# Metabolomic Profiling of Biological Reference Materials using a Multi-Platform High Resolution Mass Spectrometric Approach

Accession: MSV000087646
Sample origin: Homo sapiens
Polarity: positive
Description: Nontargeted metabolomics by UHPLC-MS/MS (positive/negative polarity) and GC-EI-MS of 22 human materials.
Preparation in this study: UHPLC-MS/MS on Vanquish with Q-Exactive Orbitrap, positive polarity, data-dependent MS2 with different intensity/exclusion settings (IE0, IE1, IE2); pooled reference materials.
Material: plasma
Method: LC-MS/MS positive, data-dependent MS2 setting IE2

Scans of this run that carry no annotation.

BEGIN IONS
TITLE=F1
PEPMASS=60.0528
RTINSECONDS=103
60.0527 100
54.0059 1
END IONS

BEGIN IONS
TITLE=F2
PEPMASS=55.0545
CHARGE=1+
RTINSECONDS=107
55.0545 100
53.0389 37
53.0025 19
51.0232 1
END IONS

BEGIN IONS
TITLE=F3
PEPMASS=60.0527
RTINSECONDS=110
60.0527 100
54.0058 1
END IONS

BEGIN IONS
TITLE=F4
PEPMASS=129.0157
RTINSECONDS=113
83.0602 100
84.0806 11
55.9346 4
END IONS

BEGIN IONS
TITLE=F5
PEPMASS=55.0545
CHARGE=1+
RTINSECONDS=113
55.0545 100
53.0389 35
53.0025 14
51.0233 2
END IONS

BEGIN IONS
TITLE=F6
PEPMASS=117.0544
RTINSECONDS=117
71.0684 100
70.0651 29
57.9350 6
69.0335 3
73.0284 3
END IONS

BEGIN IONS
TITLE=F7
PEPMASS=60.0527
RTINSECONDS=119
60.0527 100
54.0059 1
END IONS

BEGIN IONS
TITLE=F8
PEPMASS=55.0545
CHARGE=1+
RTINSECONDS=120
55.0545 100
53.0389 33
53.0025 17
51.0233 2
END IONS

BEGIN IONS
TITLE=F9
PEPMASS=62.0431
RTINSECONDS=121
62.0432 100
57.2573 2
60.4088 1
END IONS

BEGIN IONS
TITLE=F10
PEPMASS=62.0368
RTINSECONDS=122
62.0432 100
62.0368 71
62.0321 19
61.9792 2
61.3919 2
END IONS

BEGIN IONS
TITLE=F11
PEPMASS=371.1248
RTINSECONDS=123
371.1248 100
209.0725 29
185.0420 27
203.0521 14
178.0143 2
204.2112 2
END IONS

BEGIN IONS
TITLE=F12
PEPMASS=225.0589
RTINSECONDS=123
225.0615 100
207.9957 61
209.0279 17
90.0136 11
154.9682 10
END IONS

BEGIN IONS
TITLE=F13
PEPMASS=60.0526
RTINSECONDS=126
60.0527 100
60.0558 27
54.0058 1
END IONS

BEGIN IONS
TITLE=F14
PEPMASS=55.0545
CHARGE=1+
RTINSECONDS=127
55.0545 100
53.0389 36
53.0025 16
51.0233 1
END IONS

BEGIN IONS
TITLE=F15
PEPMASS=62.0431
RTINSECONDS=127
62.0432 100
62.0369 66
62.0321 18
END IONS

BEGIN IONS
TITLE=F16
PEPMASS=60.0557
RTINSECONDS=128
60.0527 100
60.0558 32
54.0059 1
END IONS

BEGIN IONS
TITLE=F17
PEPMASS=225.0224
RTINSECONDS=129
209.0300 100
107.8659 75
END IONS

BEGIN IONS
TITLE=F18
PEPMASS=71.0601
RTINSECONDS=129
71.0603 100
53.0024 10
56.0372 10
54.0341 9
55.0293 7
53.0389 6
55.9346 6
53.9977 3
53.9394 2
67.9609 1
50.0675 1
END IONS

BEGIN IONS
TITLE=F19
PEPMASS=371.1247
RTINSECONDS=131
371.1247 100
209.0724 30
185.0417 29
203.0522 15
128.9617 2
299.7510 2
245.9952 2
80.0090 2
END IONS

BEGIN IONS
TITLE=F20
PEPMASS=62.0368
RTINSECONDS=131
62.0368 100
52.2585 3
58.8309 3
END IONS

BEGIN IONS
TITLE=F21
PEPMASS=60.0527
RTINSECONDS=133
60.0527 100
60.0557 19
54.0059 1
END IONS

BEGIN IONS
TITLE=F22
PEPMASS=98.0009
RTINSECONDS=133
53.9922 100
98.0010 67
72.9370 26
56.9424 25
54.9892 25
90.9476 12
70.0651 8
80.9744 5
55.9345 3
61.0354 2
61.0289 2
END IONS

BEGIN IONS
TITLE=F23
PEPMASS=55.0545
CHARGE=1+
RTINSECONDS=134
55.0545 100
53.0389 38
53.0025 17
END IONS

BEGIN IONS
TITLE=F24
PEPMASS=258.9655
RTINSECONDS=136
190.9649 100
200.9940 57
182.9830 42
105.0031 26
198.9962 25
180.9863 24
141.0382 15
172.9537 15
123.0139 14
230.9710 11
145.0098 11
124.0115 8
131.1629 6
END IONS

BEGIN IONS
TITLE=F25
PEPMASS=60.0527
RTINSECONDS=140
60.0527 100
60.0810 49
60.0446 48
59.9306 1
END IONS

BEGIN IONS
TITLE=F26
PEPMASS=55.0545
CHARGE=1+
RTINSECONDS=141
55.0545 100
53.0389 35
53.0025 15
51.0232 1
END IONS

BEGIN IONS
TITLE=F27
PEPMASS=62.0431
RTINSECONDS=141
62.0432 100
62.0369 63
61.9793 2
61.8176 1
END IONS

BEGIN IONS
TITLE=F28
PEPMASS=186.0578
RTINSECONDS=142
186.0581 100
168.1017 94
158.0125 5
124.1118 4
126.0548 4
168.0470 4
112.0586 4
90.9474 4
82.0650 4
106.0651 4
55.9346 3
END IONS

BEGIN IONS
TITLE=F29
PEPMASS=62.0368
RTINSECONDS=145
62.0369 100
55.6597 4
54.2343 3
57.6141 3
54.3678 3
END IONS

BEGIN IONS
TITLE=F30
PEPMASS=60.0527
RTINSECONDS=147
60.0527 100
54.0058 1
END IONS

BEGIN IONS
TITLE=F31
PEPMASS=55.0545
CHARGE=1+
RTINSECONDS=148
55.0545 100
53.0389 41
53.0025 18
51.0233 1
END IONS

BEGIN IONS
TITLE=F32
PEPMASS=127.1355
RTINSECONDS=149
85.0759 100
110.0711 49
68.0495 10
END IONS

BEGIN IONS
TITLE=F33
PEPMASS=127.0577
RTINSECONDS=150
85.0759 100
110.0711 46
68.0495 10
END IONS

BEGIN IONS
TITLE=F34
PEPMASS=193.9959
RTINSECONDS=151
175.9856 100
76.9900 83
132.9798 10
125.9670 6
END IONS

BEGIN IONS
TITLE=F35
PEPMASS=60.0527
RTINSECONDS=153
60.0527 100
54.0059 1
END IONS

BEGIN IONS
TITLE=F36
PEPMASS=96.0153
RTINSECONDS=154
62.9901 100
63.9934 94
63.9895 71
79.9925 8
80.9960 5
80.9919 4
65.0013 3
56.9650 3
END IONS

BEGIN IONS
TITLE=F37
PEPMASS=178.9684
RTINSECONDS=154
84.9596 100
102.9701 19
149.9915 8
120.9806 8
140.9853 5
116.9663 3
107.0855 3
150.9801 3
163.0273 2
136.9529 2
151.9820 2
161.0959 2
105.0702 2
133.0646 2
169.9933 2
END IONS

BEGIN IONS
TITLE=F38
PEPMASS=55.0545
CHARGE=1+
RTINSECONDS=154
55.0545 100
53.0389 34
53.0025 14
51.0232 2
END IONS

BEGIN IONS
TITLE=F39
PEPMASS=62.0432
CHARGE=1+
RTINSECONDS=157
62.0432 100
55.8539 3
END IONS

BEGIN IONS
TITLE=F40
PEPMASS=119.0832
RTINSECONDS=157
73.0840 100
72.0807 28
56.0578 11
55.0545 4
END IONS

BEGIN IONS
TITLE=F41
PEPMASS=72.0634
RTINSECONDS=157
55.0545 100
57.0575 31
56.0497 5
53.0389 4
END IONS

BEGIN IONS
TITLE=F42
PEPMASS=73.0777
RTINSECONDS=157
56.0578 100
55.0545 77
58.0609 20
57.0575 6
54.0423 4
57.0532 4
53.0389 3
END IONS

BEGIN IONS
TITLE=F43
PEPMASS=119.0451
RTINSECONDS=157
73.0840 100
72.0808 28
56.0578 10
55.0545 4
END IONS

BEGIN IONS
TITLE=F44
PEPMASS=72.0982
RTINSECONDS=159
55.0545 100
57.0575 29
56.0497 5
53.0389 4
END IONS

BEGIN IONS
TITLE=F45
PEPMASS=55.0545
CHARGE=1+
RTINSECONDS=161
55.0545 100
53.0389 36
53.0025 17
END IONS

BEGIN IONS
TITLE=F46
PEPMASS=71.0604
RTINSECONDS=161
54.0341 100
71.0602 48
55.9347 4
69.0527 3
END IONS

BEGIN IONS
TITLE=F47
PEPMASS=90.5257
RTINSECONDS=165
72.9371 100
72.0807 25
73.0467 17
59.0322 8
71.9292 8
65.0386 4
79.0209 4
62.9997 3
81.0000 3
56.9648 3
62.9898 2
END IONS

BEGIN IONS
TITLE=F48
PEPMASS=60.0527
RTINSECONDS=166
60.0527 100
54.8842 1
56.5616 1
END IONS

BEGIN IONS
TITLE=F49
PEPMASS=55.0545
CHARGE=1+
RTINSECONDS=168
55.0545 100
53.0389 38
53.0025 16
51.0231 1
END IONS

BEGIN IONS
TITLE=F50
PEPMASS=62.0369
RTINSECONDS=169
62.0368 100
59.5213 10
55.8975 4
END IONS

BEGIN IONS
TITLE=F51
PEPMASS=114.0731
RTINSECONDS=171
72.9371 100
90.9476 66
108.9582 17
91.0572 14
86.0711 5
73.0467 3
72.0807 3
68.0495 2
END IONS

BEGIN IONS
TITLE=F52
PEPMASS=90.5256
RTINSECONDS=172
72.9370 100
72.0807 29
73.0467 21
71.9295 9
56.9650 5
79.0208 4
81.0001 3
65.0386 3
55.9346 3
70.0654 2
END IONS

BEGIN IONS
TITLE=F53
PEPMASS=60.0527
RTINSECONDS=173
60.0446 100
60.0810 80
60.0527 77
59.9303 1
END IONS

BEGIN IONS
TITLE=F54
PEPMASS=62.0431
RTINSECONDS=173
62.0432 100
59.5213 6
55.5465 2
END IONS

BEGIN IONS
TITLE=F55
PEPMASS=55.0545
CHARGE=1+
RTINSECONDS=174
55.0545 100
53.0389 36
53.0025 15
51.0233 1
END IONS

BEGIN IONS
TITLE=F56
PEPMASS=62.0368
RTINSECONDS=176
62.0369 100
59.5211 6
54.9271 5
END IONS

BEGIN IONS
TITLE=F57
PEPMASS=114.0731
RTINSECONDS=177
72.9371 100
90.9476 67
108.9582 18
91.0572 14
86.0712 4
73.0467 4
72.0808 3
68.0495 3
86.0599 2
END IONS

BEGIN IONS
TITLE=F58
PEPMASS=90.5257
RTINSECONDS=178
72.9371 100
72.0807 18
73.0468 15
71.9293 8
55.9347 4
79.0211 3
65.0387 3
81.0004 2
56.9650 2
END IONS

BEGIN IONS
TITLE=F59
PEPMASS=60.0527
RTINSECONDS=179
60.0446 100
60.0810 70
60.0527 67
END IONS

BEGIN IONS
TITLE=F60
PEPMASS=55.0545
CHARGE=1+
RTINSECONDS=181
55.0545 100
53.0389 36
53.0025 15
51.0233 1
END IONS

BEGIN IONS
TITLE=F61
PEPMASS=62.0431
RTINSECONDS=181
62.0432 100
62.0368 68
62.0321 18
END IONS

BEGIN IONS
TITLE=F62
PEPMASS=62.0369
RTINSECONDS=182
62.0369 100
59.7408 5
59.5213 4
END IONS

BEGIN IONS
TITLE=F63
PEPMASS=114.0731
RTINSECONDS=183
72.9371 100
90.9476 66
108.9582 17
91.0572 12
86.0712 3
68.0495 3
86.0599 3
73.0467 3
72.0808 2
END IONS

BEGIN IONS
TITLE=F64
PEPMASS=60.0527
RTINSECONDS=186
60.0527 100
54.0059 1
END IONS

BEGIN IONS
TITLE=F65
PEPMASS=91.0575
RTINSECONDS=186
72.9371 100
91.0581 63
73.0467 18
56.9650 9
79.0209 5
81.0002 5
65.0386 5
55.9347 3
61.0106 3
END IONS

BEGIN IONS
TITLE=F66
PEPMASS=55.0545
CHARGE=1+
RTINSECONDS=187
55.0545 100
53.0389 35
53.0025 16
51.0233 1
END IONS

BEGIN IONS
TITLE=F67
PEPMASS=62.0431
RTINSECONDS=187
62.0432 100
59.5213 6
END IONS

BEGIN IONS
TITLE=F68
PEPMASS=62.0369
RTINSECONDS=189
62.0369 100
59.5215 5
54.9127 4
52.4534 3
END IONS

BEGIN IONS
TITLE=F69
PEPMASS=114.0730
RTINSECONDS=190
72.9370 100
90.9475 69
91.0572 18
108.9581 17
86.0599 5
86.0710 5
68.0495 4
73.0467 4
72.0807 4
END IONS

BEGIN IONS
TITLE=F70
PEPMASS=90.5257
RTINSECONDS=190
72.9371 100
73.0468 26
72.0808 24
71.9293 11
61.0106 5
62.9898 4
79.0212 3
62.9996 3
81.0005 3
65.0388 3
83.0383 3
68.9150 3
END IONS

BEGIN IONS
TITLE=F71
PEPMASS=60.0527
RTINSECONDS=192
60.0527 100
60.0446 88
60.0810 70
59.9306 1
END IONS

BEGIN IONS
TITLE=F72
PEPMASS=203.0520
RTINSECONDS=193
203.0526 100
156.9817 52
84.0443 12
128.9870 8
165.0085 6
94.8920 6
55.9758 5
END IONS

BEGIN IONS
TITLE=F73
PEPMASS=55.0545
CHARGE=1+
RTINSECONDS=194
55.0545 100
53.0389 37
53.0025 18
51.0233 2
END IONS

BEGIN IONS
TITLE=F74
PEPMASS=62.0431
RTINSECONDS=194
62.0432 100
60.4418 4
56.4356 3
57.3018 3
END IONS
